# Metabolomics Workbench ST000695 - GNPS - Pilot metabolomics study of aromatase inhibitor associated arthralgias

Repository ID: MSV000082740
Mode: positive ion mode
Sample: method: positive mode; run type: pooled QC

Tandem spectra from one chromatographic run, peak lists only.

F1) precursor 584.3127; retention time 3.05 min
strong (>30%): 539.257 584.314
medium (5-30%): 159.080 231.077 371.049 371.220 372.055 373.099 483.194 567.463

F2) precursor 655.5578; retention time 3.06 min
strong (>30%): 582.244 638.308
medium (5-30%): 526.182 581.239 655.560
weak (<5%): 59.062 393.087 525.180 620.301 637.306

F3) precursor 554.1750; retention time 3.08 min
strong (>30%): 355.070 371.102
medium (5-30%): 207.032 223.064 266.999 281.051 297.083 537.149 554.177
weak (<5%): 519.138

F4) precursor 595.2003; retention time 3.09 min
strong (>30%): 59.063 560.478 595.203
medium (5-30%): 405.372 514.478 524.445 542.463 559.471 577.487 578.489

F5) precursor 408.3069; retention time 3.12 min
strong (>30%): 221.174 250.178 266.173 408.308
medium (5-30%): 178.119 195.125 220.169 362.302 391.344 406.289

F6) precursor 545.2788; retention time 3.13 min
strong (>30%): 229.004 435.170 545.279
medium (5-30%): 183.042 379.107
weak (<5%): 98.985 144.945 165.030 361.094

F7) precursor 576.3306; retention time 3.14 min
strong (>30%): 531.273 576.329
medium (5-30%): 119.085 133.064 263.125 397.204 411.180
weak (<5%): 235.150 243.101 307.116

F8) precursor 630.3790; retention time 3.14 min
strong (>30%): 531.274 630.378
medium (5-30%): 100.112 119.085 263.130 411.178
weak (<5%): 133.064 307.112 397.194 613.415

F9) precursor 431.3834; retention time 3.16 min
strong (>30%): 237.083 431.383
medium (5-30%): 81.071 116.968 173.132 193.157 195.035 244.194 312.304
weak (<5%): 209.155

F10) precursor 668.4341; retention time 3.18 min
strong (>30%): 59.064
medium (5-30%): 195.035 474.266 474.371 608.423 615.499 651.318 651.351
weak (<5%): 323.231

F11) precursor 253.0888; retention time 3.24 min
strong (>30%): 59.064 116.969 195.037
medium (5-30%): 134.979 253.093
weak (<5%): 88.938 114.953 152.991

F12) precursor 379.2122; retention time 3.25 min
strong (>30%): 251.196 326.233 344.241 362.252
medium (5-30%): 149.025 215.180 233.189 251.217 308.218 338.204

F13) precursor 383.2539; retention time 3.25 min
strong (>30%): 323.226 383.255
medium (5-30%): 341.236
weak (<5%): 81.070 157.099 197.139 247.242 324.233 325.282 366.219

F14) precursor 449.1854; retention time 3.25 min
strong (>30%): 243.018 449.183
medium (5-30%): 117.010 147.020 213.007 361.105 367.285 387.148 417.167
weak (<5%): 417.150

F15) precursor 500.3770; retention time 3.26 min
strong (>30%): 500.379
medium (5-30%): 59.054 117.089 339.195 374.995 440.316 483.332 483.353
weak (<5%): 175.148 425.301

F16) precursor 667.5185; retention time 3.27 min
strong (>30%): 323.226 607.496 667.519
medium (5-30%): 309.210 327.219 341.237 383.244
weak (<5%): 401.255 625.509 650.449

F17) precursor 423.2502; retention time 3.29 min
strong (>30%): 341.198 382.225
medium (5-30%): 156.978 158.993 170.994 173.008 185.005 359.212 400.236 423.250

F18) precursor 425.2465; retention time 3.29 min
strong (>30%): 343.193 425.248
medium (5-30%): 158.975 172.988 175.005 324.229 342.234 361.207 384.217 384.242

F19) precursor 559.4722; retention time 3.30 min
strong (>30%): 559.471
medium (5-30%): 499.290
weak (<5%): 195.042 499.209 541.458 542.279

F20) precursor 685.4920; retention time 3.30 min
strong (>30%): 685.487
medium (5-30%): 327.288 343.204 400.197 401.218 433.240 644.504
weak (<5%): 625.389 667.445 667.475

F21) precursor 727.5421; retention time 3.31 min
strong (>30%): 667.517
medium (5-30%): 309.209 323.225 327.218 341.234 383.253 443.267 607.495 686.497 727.538

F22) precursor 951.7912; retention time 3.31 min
strong (>30%): 667.513
medium (5-30%): 323.227 607.490 891.771 951.793
weak (<5%): 309.210 341.236 383.242 625.472 685.525

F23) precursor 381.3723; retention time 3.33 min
strong (>30%): 195.033 260.952 323.224 328.240 363.367 364.172 364.253 364.321
medium (5-30%): 319.213 320.973

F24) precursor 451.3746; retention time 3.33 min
strong (>30%): 451.376
medium (5-30%): 59.063 374.107 416.357 434.205
weak (<5%): 151.077 195.036 346.172 433.368 434.281

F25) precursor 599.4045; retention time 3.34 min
strong (>30%): 219.175 220.178 221.181 599.407
medium (5-30%): 582.380
weak (<5%): 204.146 528.484 539.231 546.498 564.508

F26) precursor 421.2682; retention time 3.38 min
strong (>30%): 169.025 404.230 421.274
medium (5-30%): 112.999 195.040 257.004 275.017 314.012 326.043 330.162

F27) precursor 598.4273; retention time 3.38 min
strong (>30%): 219.174 220.178
medium (5-30%): 545.492 581.379
weak (<5%): 163.112 203.143 204.146 525.310 527.484 563.502

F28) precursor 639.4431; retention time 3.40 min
strong (>30%): 639.434
medium (5-30%): 59.063
weak (<5%): 60.066 195.035 253.083 295.014 353.193 445.245 583.248 583.273

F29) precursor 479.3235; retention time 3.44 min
strong (>30%): 479.320
medium (5-30%): 59.064 195.035 323.227 443.368 461.380
weak (<5%): 116.970 196.040 314.988 358.975

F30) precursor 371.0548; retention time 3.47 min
strong (>30%): 116.966 195.034 371.057
medium (5-30%): 59.062 207.907 268.268 284.301
weak (<5%): 329.009 353.037

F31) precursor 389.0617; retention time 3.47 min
strong (>30%): 195.036
medium (5-30%): 116.969 371.053 389.067
weak (<5%): 134.979 152.989 329.020 372.322

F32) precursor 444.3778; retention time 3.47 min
strong (>30%): 59.064 444.376
medium (5-30%): 315.186 324.227 399.240 409.306 409.380 427.268 427.308 427.329

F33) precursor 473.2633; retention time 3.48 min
strong (>30%): 473.259
medium (5-30%): 59.062 195.037 279.096
weak (<5%): 59.072 116.970

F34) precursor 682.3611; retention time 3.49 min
strong (>30%): 637.337 682.370
weak (<5%): 59.063 353.190 525.213 581.258 581.281 665.327 665.349 680.200

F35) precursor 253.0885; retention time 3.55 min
strong (>30%): 59.062 116.968 195.036
medium (5-30%): 134.976 253.089
weak (<5%): 88.940 114.953 134.989 235.181

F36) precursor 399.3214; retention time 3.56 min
strong (>30%): 59.063 399.321
medium (5-30%): 199.068 256.963 296.297 299.165 338.969
weak (<5%): 101.096 149.019 381.313

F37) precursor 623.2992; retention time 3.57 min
strong (>30%): 623.302
medium (5-30%): 59.064

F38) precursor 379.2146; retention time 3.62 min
strong (>30%): 326.233 362.254
medium (5-30%): 149.023 214.955 251.201 258.960 280.233 308.224 318.969 344.246

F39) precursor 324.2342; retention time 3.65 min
strong (>30%): 324.234
medium (5-30%): 112.077 123.118 146.063 279.089 289.201
weak (<5%): 69.072 179.185 307.174 307.261

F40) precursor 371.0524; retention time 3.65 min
strong (>30%): 59.062 116.967 195.036 371.051
medium (5-30%): 148.853 148.887 268.259 268.959 310.979 312.284

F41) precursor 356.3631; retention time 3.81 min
strong (>30%): 59.063 356.359
medium (5-30%): 339.339
weak (<5%): 86.118 102.982 161.099 175.113

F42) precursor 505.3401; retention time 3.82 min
strong (>30%): 505.344
medium (5-30%): 59.063 195.037 362.221 447.389 488.320
weak (<5%): 133.061 188.153 488.268 496.872

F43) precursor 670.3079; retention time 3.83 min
strong (>30%): 653.284
medium (5-30%): 541.143 541.167 597.219 653.374 670.307
weak (<5%): 597.277 597.287 653.350 653.401

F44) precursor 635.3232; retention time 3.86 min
strong (>30%): 635.330
medium (5-30%): 361.091 467.131 523.194 579.257
weak (<5%): 59.065 163.117 215.150 411.081 633.255

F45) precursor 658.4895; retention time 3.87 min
strong (>30%): 658.489
medium (5-30%): 177.092 459.268
weak (<5%): 133.066 133.085 348.194 459.239 598.414 598.436 641.468

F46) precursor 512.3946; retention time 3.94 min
strong (>30%): 177.091 379.357 421.367 467.369 477.354 495.372
medium (5-30%): 327.199 335.327 417.342 449.361

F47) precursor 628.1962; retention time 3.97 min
strong (>30%): 355.070 371.102 628.193
medium (5-30%): 223.063 266.999 281.051 297.083 341.018 429.089 445.118

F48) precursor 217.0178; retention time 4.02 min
strong (>30%): 217.018
medium (5-30%): 83.049 111.045 133.975 155.070 173.082 175.986
weak (<5%): 55.059 98.973 115.968

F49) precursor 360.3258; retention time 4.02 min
strong (>30%): 163.075 360.326
medium (5-30%): 105.034 105.072 325.121 343.152 343.168
weak (<5%): 122.097 127.041 343.284

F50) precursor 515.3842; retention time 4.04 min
strong (>30%): 515.390
medium (5-30%): 59.063 195.035 480.399
weak (<5%): 175.132 321.202 374.990 455.316 498.325

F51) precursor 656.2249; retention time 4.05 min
strong (>30%): 656.221
medium (5-30%): 371.104 583.237 615.394 620.386 639.318 639.482
weak (<5%): 597.437 639.287 654.131

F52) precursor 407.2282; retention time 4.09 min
strong (>30%): 136.973 164.967 182.979 295.108 407.223
medium (5-30%): 108.977 233.006 362.252 389.337 390.284

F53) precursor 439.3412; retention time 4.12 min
strong (>30%): 239.151 333.315 353.254 394.297 421.326 439.338
medium (5-30%): 240.146 281.242 361.299 422.320

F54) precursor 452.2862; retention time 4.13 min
strong (>30%): 59.063 239.151 417.359 417.378 435.372 435.393
medium (5-30%): 133.086 177.107 279.163 435.352

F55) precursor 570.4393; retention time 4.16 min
strong (>30%): 177.091 570.437
medium (5-30%): 371.207 489.466
weak (<5%): 133.064 510.222 517.450 517.468 535.472 553.488

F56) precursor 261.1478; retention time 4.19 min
strong (>30%): 98.977 99.980 141.003 158.996 159.971 159.998
medium (5-30%): 159.035 180.980 205.130 226.182

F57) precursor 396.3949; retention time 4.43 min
strong (>30%): 59.063 149.024 396.393
medium (5-30%): 101.060 159.069 249.074 261.151 379.218 379.245 379.354

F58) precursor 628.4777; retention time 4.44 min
strong (>30%): 177.091 628.479
medium (5-30%): 119.083 133.063 355.073 371.102 429.088 611.408 611.439 611.473

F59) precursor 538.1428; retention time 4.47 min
strong (>30%): 207.032 223.064 281.052 521.117
medium (5-30%): 225.043 297.083 299.062 503.105 538.145
weak (<5%): 209.012

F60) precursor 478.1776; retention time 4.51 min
strong (>30%): 281.051 297.082 355.071 371.101
medium (5-30%): 207.032 221.084 223.063 266.999 299.062 478.177
